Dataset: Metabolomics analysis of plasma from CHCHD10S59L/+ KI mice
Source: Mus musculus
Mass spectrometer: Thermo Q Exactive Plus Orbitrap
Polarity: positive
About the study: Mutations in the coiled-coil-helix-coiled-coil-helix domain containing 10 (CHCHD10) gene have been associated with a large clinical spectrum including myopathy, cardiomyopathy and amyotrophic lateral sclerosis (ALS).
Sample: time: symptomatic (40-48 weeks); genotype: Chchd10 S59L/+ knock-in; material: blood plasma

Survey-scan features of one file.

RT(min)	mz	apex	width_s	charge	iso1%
1.35	437.375	2.0e6	2	-	-
1.35	145.101	1.9e6	3	-	-
1.35	258.171	1.8e6	2	-	-
1.35	250.142	1.8e6	2	-	-
1.35	467.386	1.3e6	7	-	-
1.35	203.128	1.1e6	2	-	-
1.35	164.144	1.0e6	2	-	-
1.35	353.317	9.4e5	2	-	-
1.35	179.107	9.0e5	6	-	-
1.35	483.381	8.9e5	4	-	-
1.35	240.160	7.3e5	3	-	-
1.35	251.201	5.9e5	3	-	-
1.35	322.202	5.6e5	5	-	-
1.35	345.182	5.0e5	1	-	-
1.35	348.216	4.6e5	4	-	-
1.35	125.060	4.4e5	2	-	-
1.35	243.207	4.0e5	1	-	-
1.35	126.092	3.4e5	2	-	-
1.35	469.365	3.4e5	1	-	-
1.35	134.105	3.2e5	1	-	-
1.36	180.139	1.0e6	2	-	-
1.36	220.131	9.1e5	1	-	-
1.36	410.348	6.1e5	3	-	-
1.36	496.422	1.9e6	2	1	28
1.36	425.375	1.8e6	2	-	-
1.36	217.192	1.4e6	2	-	-
1.36	301.119	9.7e5	5	-	-
1.36	169.134	9.3e5	2	-	-
1.36	133.086	7.8e5	1	-	-
1.37	465.369	1.7e6	2	1	49
1.37	151.097	1.7e6	2	-	-
1.37	481.365	1.3e6	3	-	-
1.37	451.354	1.1e6	2	-	-
1.37	89.060	9.2e5	2	-	-
1.37	271.202	8.9e5	2	-	-
1.37	487.362	7.9e5	1	-	-
1.37	447.359	6.0e5	1	-	-
1.37	216.196	1.8e6	2	-	-
1.37	85.066	1.7e6	4	-	-
1.37	167.107	1.4e6	5	-	-
